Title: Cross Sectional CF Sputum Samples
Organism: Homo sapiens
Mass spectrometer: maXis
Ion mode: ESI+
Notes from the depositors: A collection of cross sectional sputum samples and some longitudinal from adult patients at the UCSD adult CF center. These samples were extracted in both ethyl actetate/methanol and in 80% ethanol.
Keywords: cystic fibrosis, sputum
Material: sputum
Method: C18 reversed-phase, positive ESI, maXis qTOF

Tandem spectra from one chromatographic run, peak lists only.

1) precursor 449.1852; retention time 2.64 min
<peaks>
[114.0529, 13]
[115.0713, 15]
[127.0377, 13]
[130.0324, 15]
[147.0638, 20]
[167.0674, 22]
[195.0663, 12]
[206.0480, 10]
[212.0921, 37]
[213.0935, 17]
[224.0588, 12]
[226.1082, 15]
[227.0940, 13]
[240.0912, 61]
[241.0730, 41]
[244.1217, 100]
[245.1248, 14]
[307.0880, 15]
[324.1147, 12]
[326.1055, 10]
[352.1119, 30]
[380.1225, 12]
</peaks>

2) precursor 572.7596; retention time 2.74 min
<peaks>
[110.0554, 14]
[126.0380, 18]
[155.0684, 14]
[213.1123, 19]
[238.1121, 14]
[252.1038, 16]
[257.1159, 17]
[258.1011, 27]
[266.1060, 100]
[323.1641, 48]
[335.1685, 39]
[337.1506, 17]
[352.1683, 13]
[363.1589, 37]
[380.1844, 52]
[451.2277, 16]
[469.2133, 17]
[488.7327, 18]
[489.2357, 26]
[491.2158, 39]
[526.2340, 54]
[527.2431, 20]
</peaks>

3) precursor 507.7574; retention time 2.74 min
<peaks>
[155.0431, 25]
[155.0690, 64]
[207.0777, 67]
[213.1127, 32]
[235.0744, 80]
[244.1194, 100]
[245.1148, 27]
[252.1221, 23]
[266.1053, 59]
[267.1132, 37]
[283.1685, 24]
[295.1030, 24]
[304.1324, 26]
[332.1290, 77]
[335.1622, 27]
[341.1770, 62]
[360.6921, 35]
[380.2271, 38]
[409.7263, 29]
[429.1862, 34]
[437.7365, 37]
[477.2760, 31]
</peaks>

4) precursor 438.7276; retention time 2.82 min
<peaks>
[127.0735, 16]
[129.0856, 23]
[130.0900, 17]
[141.0886, 31]
[147.0603, 36]
[169.0818, 19]
[186.1126, 37]
[198.0831, 19]
[226.1128, 26]
[244.1208, 100]
[245.1262, 25]
[257.1553, 19]
[267.1366, 27]
[280.1242, 36]
[283.1752, 16]
[299.1645, 50]
[323.1616, 20]
[337.0955, 20]
[347.6967, 46]
[348.1900, 21]
[354.2069, 36]
[429.2372, 23]
</peaks>

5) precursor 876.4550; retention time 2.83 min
<peaks>
[213.1132, 9]
[244.1214, 11]
[245.1105, 13]
[280.1254, 10]
[354.1707, 7]
[354.2081, 13]
[372.2122, 11]
[377.1767, 8]
[429.2378, 7]
[448.2177, 22]
[449.2180, 8]
[451.2628, 54]
[452.2609, 15]
[453.2753, 8]
[478.7479, 8]
[480.2467, 8]
[500.2076, 8]
[505.2363, 18]
[522.2579, 7]
[633.3026, 9]
[694.3829, 18]
[876.4562, 100]
</peaks>

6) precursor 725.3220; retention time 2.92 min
<peaks>
[93.0282, 11]
[171.0628, 9]
[183.0661, 10]
[195.1040, 12]
[203.0928, 9]
[244.1185, 14]
[266.0989, 11]
[291.1325, 12]
[301.1317, 9]
[352.1439, 10]
[498.6542, 10]
[501.1966, 11]
[522.3138, 10]
[538.1672, 10]
[571.7911, 11]
[581.2610, 9]
[597.2480, 19]
[598.3511, 10]
[663.3122, 9]
[680.2944, 9]
[682.3181, 9]
[725.3141, 100]
</peaks>

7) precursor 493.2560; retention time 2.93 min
<peaks>
[116.0540, 19]
[117.0525, 23]
[129.0882, 53]
[167.0680, 18]
[183.1118, 15]
[202.1136, 14]
[207.0794, 20]
[213.1150, 35]
[226.1063, 14]
[235.0757, 21]
[238.1123, 24]
[244.1223, 22]
[266.1046, 100]
[283.1738, 19]
[363.1582, 19]
[380.2308, 32]
[409.2296, 14]
[411.2318, 17]
[430.1897, 14]
[455.1656, 16]
[462.2289, 14]
[477.2781, 27]
</peaks>

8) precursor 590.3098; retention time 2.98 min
<peaks>
[147.0616, 14]
[168.0546, 14]
[205.8815, 17]
[239.1001, 14]
[244.1221, 15]
[266.1066, 100]
[267.1074, 24]
[293.1507, 14]
[335.1670, 51]
[360.6953, 18]
[363.1581, 66]
[396.9012, 15]
[432.2173, 15]
[458.2583, 23]
[460.2124, 14]
[478.2826, 14]
[492.2136, 22]
[506.2827, 20]
[507.2896, 22]
[528.3780, 16]
[539.2863, 14]
[543.2082, 15]
</peaks>

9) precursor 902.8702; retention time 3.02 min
<peaks>
[126.0535, 9]
[144.0514, 8]
[204.0751, 7]
[264.1373, 8]
[286.1171, 7]
[358.1794, 8]
[491.1971, 15]
[493.2046, 8]
[500.2091, 11]
[502.2608, 7]
[615.3238, 7]
[679.2475, 7]
[685.7131, 7]
[689.9569, 7]
[738.3243, 7]
[740.8382, 8]
[752.2279, 10]
[881.8737, 7]
[894.3380, 9]
[898.3983, 15]
[899.4416, 14]
[902.8735, 100]
</peaks>

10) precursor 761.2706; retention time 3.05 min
<peaks>
[144.0514, 12]
[198.0839, 11]
[207.0758, 11]
[250.1502, 11]
[257.0325, 12]
[266.0925, 12]
[276.1247, 14]
[289.1043, 12]
[290.1463, 12]
[297.1194, 14]
[323.0573, 11]
[334.1526, 12]
[357.1794, 12]
[379.1545, 12]
[402.1426, 13]
[423.8310, 15]
[532.1984, 20]
[567.7200, 12]
[577.1563, 14]
[614.2045, 11]
[758.3470, 22]
[761.2645, 100]
</peaks>

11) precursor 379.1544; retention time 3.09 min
<peaks>
[54.9404, 15]
[84.0617, 18]
[86.0790, 14]
[102.0349, 15]
[106.0475, 22]
[113.0964, 17]
[141.0511, 17]
[153.0894, 16]
[187.0500, 15]
[189.0319, 17]
[203.0647, 13]
[212.8893, 17]
[226.1185, 18]
[236.9381, 16]
[239.1373, 14]
[248.0544, 18]
[255.0318, 18]
[266.0653, 100]
[267.0464, 30]
[278.1503, 13]
[292.9843, 14]
[344.1398, 15]
</peaks>

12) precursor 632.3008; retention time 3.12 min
<peaks>
[80.9248, 19]
[88.1127, 19]
[203.0923, 100]
[240.0851, 32]
[266.0634, 22]
[266.1043, 39]
[267.1008, 21]
[335.1607, 30]
[339.6772, 16]
[357.1826, 17]
[364.1618, 26]
[396.2117, 19]
[402.1507, 23]
[448.2548, 32]
[451.7034, 18]
[454.6573, 21]
[476.2434, 28]
[477.2507, 19]
[502.2657, 17]
[533.2684, 25]
[586.2633, 25]
[590.3047, 18]
</peaks>

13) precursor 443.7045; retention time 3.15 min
<peaks>
[84.0233, 12]
[105.0146, 12]
[116.0394, 12]
[123.0338, 12]
[124.0637, 16]
[147.0667, 20]
[183.1362, 13]
[240.0926, 18]
[241.0708, 24]
[258.1020, 40]
[259.0930, 12]
[266.1069, 100]
[267.1060, 17]
[268.1655, 18]
[283.0955, 15]
[289.1077, 13]
[335.1733, 34]
[336.1729, 16]
[363.1599, 33]
[366.1316, 13]
[411.1514, 14]
[422.2333, 17]
</peaks>

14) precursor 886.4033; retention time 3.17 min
<peaks>
[126.0380, 4]
[235.1300, 3]
[332.1462, 3]
[361.1317, 4]
[372.1480, 4]
[452.1726, 3]
[455.1662, 3]
[471.1491, 4]
[476.1114, 3]
[476.2502, 5]
[510.7527, 4]
[583.2906, 3]
[636.6107, 3]
[708.1047, 4]
[731.2067, 3]
[758.3606, 5]
[768.2277, 4]
[774.3170, 3]
[864.4286, 4]
[865.4318, 3]
[869.3502, 5]
[886.4003, 100]
</peaks>

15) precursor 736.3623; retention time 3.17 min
<peaks>
[147.0613, 13]
[261.1116, 16]
[266.1048, 83]
[335.1656, 48]
[336.1728, 13]
[363.1624, 66]
[364.1662, 17]
[365.1656, 12]
[448.2560, 43]
[450.2542, 13]
[471.2520, 19]
[472.2634, 12]
[476.2456, 100]
[477.2484, 18]
[478.2459, 19]
[533.2665, 17]
[534.2732, 15]
[535.2856, 12]
[568.3032, 42]
[569.3146, 14]
[590.2928, 18]
[736.3618, 28]
</peaks>

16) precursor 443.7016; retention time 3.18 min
<peaks>
[113.0583, 15]
[130.0348, 70]
[147.0625, 41]
[170.0556, 20]
[171.0994, 16]
[183.1370, 16]
[212.1321, 16]
[241.0707, 29]
[242.0677, 17]
[257.1172, 15]
[258.1019, 33]
[266.1068, 100]
[267.1063, 36]
[275.1224, 14]
[335.1685, 40]
[336.1737, 34]
[342.2094, 24]
[351.6594, 16]
[363.1564, 38]
[366.1309, 15]
[372.1428, 22]
[411.1584, 26]
</peaks>

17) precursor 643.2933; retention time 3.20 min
<peaks>
[101.0543, 12]
[203.0923, 100]
[204.0983, 27]
[216.0854, 16]
[229.1461, 71]
[230.1493, 11]
[266.1110, 12]
[335.1671, 13]
[336.1691, 13]
[363.1595, 20]
[372.1512, 11]
[409.7126, 10]
[413.1221, 11]
[423.7044, 10]
[448.2562, 11]
[449.2533, 11]
[476.2459, 29]
[477.2532, 16]
[510.1705, 10]
[568.2361, 10]
[586.2548, 18]
[641.2773, 12]
</peaks>

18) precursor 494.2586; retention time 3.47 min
<peaks>
[84.0634, 9]
[116.0501, 13]
[127.0690, 8]
[137.0585, 9]
[167.1050, 11]
[169.0522, 12]
[170.0580, 8]
[176.0706, 9]
[183.0646, 26]
[183.1365, 34]
[184.0709, 8]
[195.1005, 9]
[229.1434, 100]
[230.1438, 11]
[238.1109, 13]
[266.1046, 100]
[267.1080, 20]
[283.1489, 8]
[326.2026, 39]
[335.1617, 12]
[336.1724, 12]
[363.1582, 9]
</peaks>

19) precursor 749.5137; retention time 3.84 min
<peaks>
[78.0232, 10]
[83.0283, 19]
[98.0773, 12]
[116.0909, 33]
[158.1045, 23]
[159.1127, 11]
[186.1347, 10]
[235.0964, 12]
[255.1301, 11]
[269.1235, 10]
[272.9100, 10]
[321.0845, 12]
[334.1309, 10]
[434.2999, 11]
[452.7941, 12]
[530.9315, 11]
[573.4084, 29]
[574.4012, 17]
[591.4203, 100]
[592.4261, 15]
[593.4065, 13]
[749.5142, 45]
</peaks>

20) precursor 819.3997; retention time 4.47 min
<peaks>
[162.0350, 6]
[169.0795, 6]
[203.0957, 6]
[234.0428, 6]
[309.1675, 6]
[312.1914, 9]
[322.9716, 6]
[325.9437, 8]
[344.9440, 6]
[367.2621, 6]
[371.0894, 7]
[398.0786, 6]
[425.0801, 7]
[430.1281, 6]
[536.6448, 7]
[589.0417, 6]
[608.0573, 8]
[675.2849, 7]
[676.3391, 10]
[726.4085, 6]
[802.3738, 6]
[819.4024, 100]
</peaks>

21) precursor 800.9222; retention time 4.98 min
<peaks>
[134.9855, 12]
[173.0734, 16]
[183.1360, 12]
[187.1320, 30]
[215.1320, 22]
[229.1463, 100]
[230.1463, 16]
[257.1151, 12]
[342.2369, 14]
[373.1568, 15]
[386.8506, 12]
[394.2329, 12]
[458.2412, 28]
[458.2753, 12]
[476.7268, 12]
[486.2841, 12]
[503.0048, 14]
[570.1899, 12]
[630.7997, 13]
[683.3409, 21]
[710.8261, 12]
[741.1515, 13]
</peaks>

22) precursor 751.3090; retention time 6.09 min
<peaks>
[137.0539, 9]
[141.0510, 8]
[176.0495, 9]
[184.0648, 8]
[211.0281, 8]
[236.0514, 9]
[237.0971, 7]
[240.7539, 7]
[240.7909, 7]
[275.1346, 7]
[292.1273, 8]
[302.1331, 8]
[355.2284, 8]
[380.0387, 8]
[427.1565, 7]
[430.7096, 7]
[437.1885, 100]
[438.1345, 11]
[438.1966, 36]
[439.1950, 7]
[445.8537, 8]
[645.2817, 8]
</peaks>

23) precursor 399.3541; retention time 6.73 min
<peaks>
[79.9830, 5]
[110.0489, 5]
[122.0454, 5]
[129.0758, 6]
[137.0839, 10]
[140.0514, 8]
[171.1068, 7]
[173.0839, 6]
[176.0492, 6]
[184.0625, 5]
[209.8741, 6]
[218.0774, 6]
[239.2290, 5]
[246.9341, 6]
[254.7138, 5]
[276.1672, 6]
[295.8694, 8]
[296.2218, 11]
[296.2457, 8]
[296.2869, 100]
[297.2915, 25]
[337.0984, 6]
</peaks>

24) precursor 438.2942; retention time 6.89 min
<peaks>
[84.0614, 5]
[93.0491, 5]
[97.0851, 5]
[111.0959, 6]
[149.0522, 5]
[155.0002, 6]
[175.0192, 5]
[176.0544, 5]
[241.0803, 5]
[241.1853, 5]
[245.9696, 5]
[249.1758, 5]
[266.2757, 100]
[267.2787, 14]
[268.2696, 5]
[284.2883, 39]
[285.2878, 6]
[343.1842, 5]
[364.2524, 5]
[417.2786, 5]
[420.2809, 7]
[420.3297, 5]
</peaks>

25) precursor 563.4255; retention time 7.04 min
<peaks>
[75.8779, 9]
[104.0887, 5]
[128.9406, 5]
[160.0169, 6]
[175.0225, 7]
[177.0615, 7]
[256.2016, 6]
[260.9616, 8]
[266.1220, 5]
[267.1088, 6]
[270.0148, 5]
[271.2216, 8]
[291.1906, 6]
[293.1206, 6]
[293.2016, 100]
[294.2053, 27]
[295.2188, 7]
[335.2296, 6]
[337.1082, 15]
[391.1919, 5]
[421.2330, 5]
[438.9927, 6]
</peaks>

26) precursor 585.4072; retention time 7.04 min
<peaks>
[133.0478, 11]
[134.0058, 10]
[164.9138, 9]
[176.0181, 11]
[184.0603, 13]
[196.8549, 11]
[239.2450, 11]
[244.9551, 10]
[266.9268, 10]
[271.9489, 10]
[288.8850, 11]
[293.1973, 12]
[294.2108, 10]
[313.1550, 9]
[315.1842, 100]
[316.1885, 10]
[337.0994, 11]
[337.2052, 9]
[345.1918, 10]
[425.8925, 10]
[432.0727, 9]
[443.0714, 9]
</peaks>

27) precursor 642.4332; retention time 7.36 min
<peaks>
[134.9874, 6]
[301.1339, 41]
[302.1379, 10]
[364.2778, 100]
[365.1298, 8]
[365.2806, 30]
</peaks>

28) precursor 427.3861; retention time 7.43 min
<peaks>
[69.9765, 8]
[113.0435, 10]
[134.0034, 7]
[137.0457, 12]
[183.0689, 9]
[184.1573, 9]
[214.2052, 11]
[240.0234, 11]
[249.0352, 9]
[254.9523, 11]
[266.8811, 11]
[277.0075, 9]
[299.0931, 10]
[299.2616, 11]
[322.8966, 10]
[324.3185, 100]
[324.3951, 13]
[325.3224, 44]
[326.3282, 8]
[329.1999, 9]
[362.2998, 9]
[371.2006, 8]
</peaks>

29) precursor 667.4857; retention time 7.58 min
<peaks>
[163.8799, 6]
[185.0620, 7]
[221.0795, 6]
[243.1192, 5]
[251.7687, 5]
[319.8954, 6]
[323.2490, 13]
[324.2552, 5]
[325.2283, 5]
[345.2333, 20]
[346.2357, 12]
[349.2511, 6]
[363.8752, 5]
[364.2811, 6]
[365.1291, 6]
[366.2919, 100]
[367.2963, 28]
[368.3002, 8]
[369.1768, 5]
[369.2341, 5]
[375.2365, 5]
[667.4919, 5]
</peaks>

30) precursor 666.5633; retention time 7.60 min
<peaks>
[147.9937, 5]
[154.9991, 4]
[194.9929, 4]
[249.0947, 6]
[272.9591, 5]
[280.8753, 5]
[321.2430, 4]
[324.2574, 5]
[326.2630, 5]
[345.2305, 15]
[355.3219, 4]
[365.1468, 4]
[366.2923, 100]
[367.2973, 12]
[371.1850, 4]
[468.9203, 4]
</peaks>

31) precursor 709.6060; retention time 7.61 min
<peaks>
[182.0724, 8]
[184.0627, 7]
[198.9691, 6]
[274.1364, 6]
[281.0256, 5]
[336.7014, 5]
[342.8539, 5]
[345.2377, 5]
[346.2331, 13]
[365.1292, 10]
[366.1377, 6]
[366.2937, 100]
[366.3603, 8]
[367.3003, 30]
[368.2988, 12]
[369.4218, 5]
[455.8662, 6]
[483.2560, 6]
[623.1104, 6]
[646.5046, 6]
[669.7125, 6]
[673.0502, 5]
</peaks>

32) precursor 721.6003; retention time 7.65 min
<peaks>
[127.1340, 12]
[156.0306, 9]
[173.1285, 14]
[184.0633, 100]
[185.0631, 9]
[215.1373, 11]
[244.2242, 10]
[320.8814, 9]
[367.3003, 9]
[368.3068, 9]
[373.1372, 9]
[378.2925, 15]
[404.1503, 10]
[419.1497, 10]
[427.9005, 9]
[470.8166, 10]
[489.2086, 10]
[527.9261, 10]
[533.3664, 10]
[601.2334, 12]
[683.5703, 10]
[703.1309, 11]
</peaks>

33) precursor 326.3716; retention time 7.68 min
<peaks>
[121.0810, 9]
[135.1056, 6]
[149.0913, 12]
[168.9553, 8]
[171.0134, 9]
[172.0888, 6]
[177.1141, 6]
[178.0758, 11]
[186.1155, 6]
[186.2097, 42]
[186.2376, 9]
[187.2238, 7]
[224.2179, 5]
[225.0701, 6]
[240.2666, 9]
[246.0448, 7]
[247.2469, 7]
[286.3087, 8]
[317.2131, 11]
[326.3721, 100]
</peaks>

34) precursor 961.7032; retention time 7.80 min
<peaks>
[80.0754, 6]
[152.0650, 6]
[165.0474, 7]
[184.0678, 6]
[237.1119, 6]
[287.1364, 7]
[321.2357, 7]
[343.2169, 51]
[344.2188, 6]
[344.9913, 6]
[345.2276, 6]
[346.2256, 6]
[470.1732, 6]
[520.9916, 6]
[527.1351, 6]
[663.3775, 7]
[663.4483, 100]
[664.4528, 31]
[664.5505, 8]
[664.6735, 7]
[667.8035, 6]
[753.2355, 6]
</peaks>

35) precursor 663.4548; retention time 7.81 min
<peaks>
[140.0467, 10]
[162.8150, 10]
[183.0524, 12]
[184.0651, 10]
[217.7956, 9]
[266.1665, 10]
[270.3080, 9]
[289.1510, 8]
[321.2358, 30]
[343.2177, 100]
[344.2247, 17]
[363.2859, 15]
[364.0834, 13]
[364.2730, 11]
[365.0247, 11]
[365.1367, 16]
[365.2032, 12]
[366.1427, 10]
[366.1764, 9]
[459.2646, 10]
[647.9544, 9]
[663.4571, 15]
</peaks>

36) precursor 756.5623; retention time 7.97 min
<peaks>
[95.0721, 16]
[136.9490, 16]
[138.0354, 14]
[142.0112, 12]
[146.9646, 13]
[168.0494, 14]
[172.0444, 12]
[183.9925, 14]
[184.0619, 100]
[226.9440, 12]
[263.2622, 12]
[308.2869, 11]
[310.8718, 12]
[326.9203, 12]
[449.2050, 13]
[454.1270, 13]
[514.4696, 12]
[527.8525, 12]
[536.7410, 14]
[551.4911, 12]
[634.2494, 12]
[694.5067, 11]
</peaks>

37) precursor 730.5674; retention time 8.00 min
<peaks>
[110.0844, 13]
[120.9672, 14]
[134.9888, 13]
[140.0704, 14]
[162.9903, 16]
[165.1497, 13]
[175.1221, 13]
[184.0632, 100]
[184.1139, 14]
[219.0887, 14]
[277.1726, 13]
[307.2880, 12]
[309.2860, 15]
[311.9242, 13]
[312.3211, 15]
[331.2587, 13]
[337.2702, 12]
[339.2819, 46]
[343.2105, 13]
[392.2927, 15]
[398.9990, 13]
[495.2327, 12]
</peaks>

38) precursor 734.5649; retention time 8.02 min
<peaks>
[55.9829, 9]
[134.0009, 11]
[134.9878, 8]
[140.0539, 8]
[141.1548, 8]
[184.0628, 100]
[185.0645, 13]
[260.9353, 9]
[264.9454, 11]
[287.0289, 9]
[293.9715, 9]
[339.2804, 16]
[369.2302, 14]
[370.0443, 10]
[385.0814, 9]
[393.2974, 8]
[407.2811, 9]
[565.1362, 11]
[591.5526, 14]
[633.4386, 9]
[714.5516, 9]
[734.5717, 15]
</peaks>

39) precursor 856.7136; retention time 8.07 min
<peaks>
[55.9918, 15]
[140.0539, 13]
[176.0468, 12]
[184.0609, 100]
[207.9807, 14]
[219.1152, 12]
[269.9816, 14]
[296.1160, 12]
[302.1985, 13]
[318.8971, 12]
[327.2332, 15]
[338.9554, 13]
[344.0250, 13]
[472.0291, 12]
[493.4648, 13]
[570.9736, 12]
[601.0380, 14]
[604.2100, 14]
[656.1125, 12]
[705.4834, 16]
[742.5957, 12]
[854.4563, 13]
</peaks>

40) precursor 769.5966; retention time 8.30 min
<peaks>
[52.9683, 10]
[74.8970, 11]
[104.0874, 10]
[131.1736, 9]
[134.9923, 9]
[146.9722, 10]
[168.0287, 9]
[169.8245, 10]
[184.0619, 100]
[185.0686, 17]
[194.9918, 14]
[198.9407, 9]
[214.9970, 9]
[239.2321, 10]
[278.1596, 9]
[333.3059, 11]
[487.9862, 11]
[563.5352, 12]
[578.5158, 9]
[589.2627, 9]
[680.0499, 11]
[710.5077, 10]
</peaks>

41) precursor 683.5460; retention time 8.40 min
<peaks>
[117.0374, 7]
[132.9765, 8]
[133.0636, 8]
[138.8917, 7]
[146.9916, 11]
[158.9470, 10]
[197.0610, 7]
[235.0931, 9]
[255.2251, 9]
[256.8443, 9]
[260.0241, 10]
[302.2538, 9]
[319.8919, 8]
[325.1256, 8]
[348.9539, 7]
[349.2325, 9]
[350.2921, 8]
[351.2974, 8]
[353.2585, 100]
[354.2635, 26]
[368.1501, 9]
[416.1593, 9]
</peaks>

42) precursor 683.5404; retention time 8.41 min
<peaks>
[134.9924, 13]
[176.0652, 15]
[188.8922, 12]
[190.9332, 15]
[236.9377, 11]
[242.8495, 11]
[249.9235, 11]
[273.2710, 11]
[325.2653, 13]
[341.9300, 11]
[349.2090, 10]
[353.2622, 100]
[354.2620, 14]
[354.2993, 11]
[364.2202, 12]
[366.1349, 11]
[380.2902, 12]
[429.0151, 12]
[439.0125, 11]
[465.3625, 10]
[498.2099, 13]
[564.3300, 14]
</peaks>

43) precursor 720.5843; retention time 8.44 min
<peaks>
[124.9863, 8]
[135.0130, 5]
[139.8820, 5]
[141.1546, 7]
[146.9680, 13]
[149.1129, 6]
[172.8665, 6]
[184.0617, 100]
[185.0646, 10]
[227.1653, 5]
[259.9532, 6]
[337.2699, 5]
[341.0552, 6]
[380.2780, 5]
[383.1560, 7]
[395.0926, 6]
[482.3111, 6]
[540.4676, 8]
[542.4927, 7]
[605.5681, 6]
[664.4752, 6]
[666.4845, 17]
</peaks>

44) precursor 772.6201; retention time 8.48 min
<peaks>
[73.8920, 7]
[97.0558, 7]
[147.1072, 9]
[184.0620, 100]
[191.1365, 11]
[194.9953, 8]
[206.0240, 8]
[320.2722, 8]
[340.2850, 7]
[349.2036, 7]
[349.2619, 7]
[350.2173, 8]
[351.2710, 8]
[364.2504, 8]
[383.2614, 7]
[481.9099, 7]
[587.5267, 8]
[603.5108, 7]
[710.5253, 6]
[725.5682, 9]
[768.6077, 8]
[772.6108, 11]
</peaks>

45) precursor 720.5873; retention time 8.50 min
<peaks>
[103.9860, 7]
[104.0904, 8]
[124.9856, 11]
[138.8892, 7]
[142.0869, 8]
[160.9382, 8]
[184.0624, 100]
[185.0661, 16]
[206.0468, 8]
[279.2647, 8]
[282.2693, 7]
[289.0835, 7]
[361.2705, 7]
[478.0858, 8]
[519.2507, 7]
[525.2291, 7]
[540.4759, 7]
[542.4797, 16]
[620.5361, 7]
[664.4653, 9]
[665.4580, 9]
[666.4965, 10]
</peaks>

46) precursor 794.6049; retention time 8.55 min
<peaks>
[62.9134, 10]
[76.9850, 12]
[87.0797, 10]
[102.9728, 10]
[119.0680, 10]
[146.9659, 20]
[176.0547, 13]
[184.0620, 100]
[185.0617, 10]
[267.2651, 10]
[268.2792, 10]
[285.0285, 10]
[449.1925, 11]
[460.7128, 10]
[603.5280, 14]
[605.5556, 28]
[606.5489, 10]
[607.5558, 14]
[725.5603, 17]
[735.5328, 12]
[737.5443, 10]
[794.6035, 18]
</peaks>

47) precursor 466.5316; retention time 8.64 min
<peaks>
[140.0563, 14]
[150.9957, 15]
[161.1200, 17]
[162.0364, 16]
[176.0600, 14]
[179.0321, 12]
[188.9797, 16]
[211.1203, 17]
[214.9738, 15]
[231.1985, 17]
[240.1957, 15]
[240.2542, 13]
[243.2742, 15]
[275.1343, 14]
[295.3263, 18]
[301.7978, 15]
[312.3177, 18]
[355.2169, 12]
[441.4527, 15]
[448.2324, 13]
[448.3502, 15]
[466.5310, 100]
</peaks>

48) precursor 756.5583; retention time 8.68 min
<peaks>
[64.9933, 9]
[86.0789, 9]
[91.0975, 9]
[146.0554, 10]
[146.9964, 11]
[148.9747, 10]
[184.0611, 100]
[274.9991, 11]
[292.0862, 10]
[299.2509, 10]
[313.2634, 8]
[326.9059, 9]
[337.0930, 9]
[341.3128, 11]
[424.2357, 8]
[426.8275, 10]
[429.2582, 9]
[430.2349, 8]
[474.3165, 11]
[573.5015, 11]
[611.5273, 9]
[714.9980, 9]
</peaks>

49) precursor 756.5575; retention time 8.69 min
<peaks>
[89.0399, 14]
[101.0429, 16]
[124.9841, 15]
[146.9697, 16]
[165.1496, 14]
[168.9577, 14]
[171.0183, 15]
[176.0545, 16]
[184.0624, 100]
[185.0664, 27]
[186.0611, 15]
[305.1185, 15]
[313.3053, 17]
[339.2814, 29]
[349.1965, 18]
[377.0327, 17]
[397.9787, 13]
[430.1396, 16]
[550.8840, 13]
[618.5074, 14]
[725.5569, 20]
[726.5626, 16]
</peaks>

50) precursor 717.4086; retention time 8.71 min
<peaks>
[84.8911, 8]
[86.0787, 8]
[99.8810, 6]
[152.0723, 8]
[176.0254, 7]
[176.0518, 6]
[184.0610, 100]
[209.0569, 6]
[270.9653, 6]
[307.1196, 6]
[337.0946, 6]
[388.9722, 7]
[398.3912, 6]
[399.2368, 8]
[413.2520, 7]
[448.8549, 5]
[571.4241, 6]
[586.9483, 5]
[596.4841, 6]
[672.8679, 6]
[702.4443, 5]
[717.4064, 31]
</peaks>

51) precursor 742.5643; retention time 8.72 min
<peaks>
[109.0894, 14]
[126.0845, 12]
[183.9761, 10]
[184.0625, 100]
[184.0921, 15]
[185.0671, 31]
[203.0556, 10]
[249.2198, 11]
[290.9149, 12]
[310.3004, 12]
[325.1933, 11]
[414.2306, 11]
[414.2832, 12]
[418.6768, 10]
[432.8650, 12]
[535.3780, 13]
[537.5328, 10]
[605.5506, 18]
[681.4913, 12]
[683.5109, 17]
[684.4859, 14]
[742.5630, 11]
</peaks>

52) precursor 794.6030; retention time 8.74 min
<peaks>
[97.0834, 7]
[133.9135, 8]
[146.9723, 7]
[184.0610, 100]
[185.0676, 11]
[212.1094, 7]
[351.2304, 8]
[365.0632, 9]
[520.5205, 7]
[559.1741, 9]
[604.5130, 7]
[605.5450, 9]
[606.5449, 11]
[607.5441, 13]
[611.5471, 7]
[666.3719, 10]
[668.4849, 8]
[725.5616, 12]
[727.5477, 7]
[735.5225, 7]
[736.5258, 12]
[794.6077, 15]
</peaks>

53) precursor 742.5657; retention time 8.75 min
<peaks>
[86.0777, 9]
[184.0628, 100]
[185.0657, 18]
[186.0640, 14]
[233.0188, 8]
[264.8388, 9]
[267.1180, 10]
[311.8716, 9]
[343.3322, 9]
[386.2449, 8]
[410.8476, 8]
[425.3217, 8]
[434.1363, 9]
[458.1350, 8]
[459.0375, 9]
[549.4858, 10]
[558.4598, 9]
[565.1364, 9]
[601.5051, 8]
[682.5099, 10]
[683.4880, 31]
[742.5701, 12]
</peaks>

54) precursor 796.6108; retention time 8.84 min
<peaks>
[86.0789, 13]
[87.0761, 16]
[125.1111, 12]
[138.0426, 12]
[161.0016, 12]
[164.8614, 13]
[176.9794, 12]
[184.0625, 100]
[185.0648, 21]
[265.2274, 12]
[332.2694, 13]
[339.2780, 14]
[389.2987, 14]
[542.4860, 13]
[608.5625, 19]
[667.4764, 16]
[726.5496, 17]
[733.4929, 12]
[735.5212, 12]
[752.4847, 13]
[794.6095, 15]
[796.6042, 16]
</peaks>

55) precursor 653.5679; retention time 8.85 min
<peaks>
[101.9403, 8]
[117.0739, 8]
[178.8911, 9]
[181.0086, 8]
[190.0086, 7]
[237.8535, 8]
[251.9232, 9]
[259.9760, 10]
[283.0817, 11]
[295.0529, 8]
[336.1867, 9]
[337.0979, 19]
[337.2667, 100]
[338.2653, 45]
[339.2811, 68]
[339.3543, 11]
[340.2857, 12]
[341.2862, 9]
[432.3279, 9]
[449.3693, 7]
[474.1909, 7]
[483.3951, 9]
</peaks>

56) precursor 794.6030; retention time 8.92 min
<peaks>
[83.0619, 13]
[86.0804, 27]
[146.9690, 20]
[184.0615, 100]
[185.0648, 19]
[265.2337, 22]
[590.5500, 16]
[591.5702, 15]
[605.5457, 14]
[606.5524, 36]
[606.6852, 15]
[610.5251, 15]
[611.5640, 27]
[612.5455, 13]
[732.5121, 20]
[733.5268, 29]
[735.5257, 51]
[736.5272, 22]
[737.4871, 14]
[737.5421, 38]
[792.5878, 15]
[794.6008, 40]
</peaks>

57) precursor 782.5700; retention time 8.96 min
<peaks>
[124.9855, 8]
[146.9685, 6]
[150.0056, 4]
[151.0837, 4]
[184.0622, 100]
[185.0662, 11]
[186.0674, 5]
[227.0400, 4]
[270.9708, 4]
[337.2606, 6]
[361.2712, 6]
[390.2758, 5]
[399.9330, 5]
[427.2017, 5]
[542.4816, 7]
[599.4962, 6]
[723.4883, 7]
[725.5588, 7]
[726.5815, 5]
[782.5677, 18]
</peaks>

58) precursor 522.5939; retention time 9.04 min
<peaks>
[123.1065, 19]
[133.0740, 14]
[134.9808, 12]
[160.0216, 16]
[162.0373, 14]
[176.0546, 11]
[181.0675, 13]
[184.0653, 14]
[209.0715, 14]
[219.0857, 11]
[268.3149, 11]
[270.3055, 13]
[280.8852, 11]
[295.1212, 10]
[317.1245, 10]
[327.2402, 15]
[342.9196, 12]
[381.3998, 13]
[385.1476, 9]
[409.2372, 10]
[520.5811, 12]
[522.5931, 100]
</peaks>

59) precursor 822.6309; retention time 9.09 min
<peaks>
[45.9206, 10]
[85.9368, 10]
[146.9723, 17]
[168.1370, 10]
[184.0607, 100]
[185.0656, 22]
[312.0401, 10]
[342.3051, 10]
[393.2935, 10]
[411.0973, 9]
[465.3883, 12]
[534.3625, 10]
[552.9113, 9]
[559.2068, 9]
[566.2189, 9]
[603.1401, 11]
[649.6210, 9]
[754.5539, 11]
[763.5596, 16]
[820.5972, 16]
[820.6567, 10]
[822.6335, 11]
</peaks>

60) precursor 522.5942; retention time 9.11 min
<peaks>
[103.9920, 13]
[124.9219, 10]
[151.1372, 10]
[169.9048, 11]
[176.0504, 15]
[181.1050, 14]
[219.0561, 14]
[238.9860, 12]
[242.1001, 12]
[254.1810, 12]
[255.1105, 14]
[270.2720, 14]
[282.2726, 9]
[320.9021, 9]
[329.1703, 9]
[353.2895, 11]
[375.1398, 9]
[425.2227, 11]
[458.4237, 12]
[506.5325, 11]
[520.3293, 12]
[522.5908, 100]
</peaks>
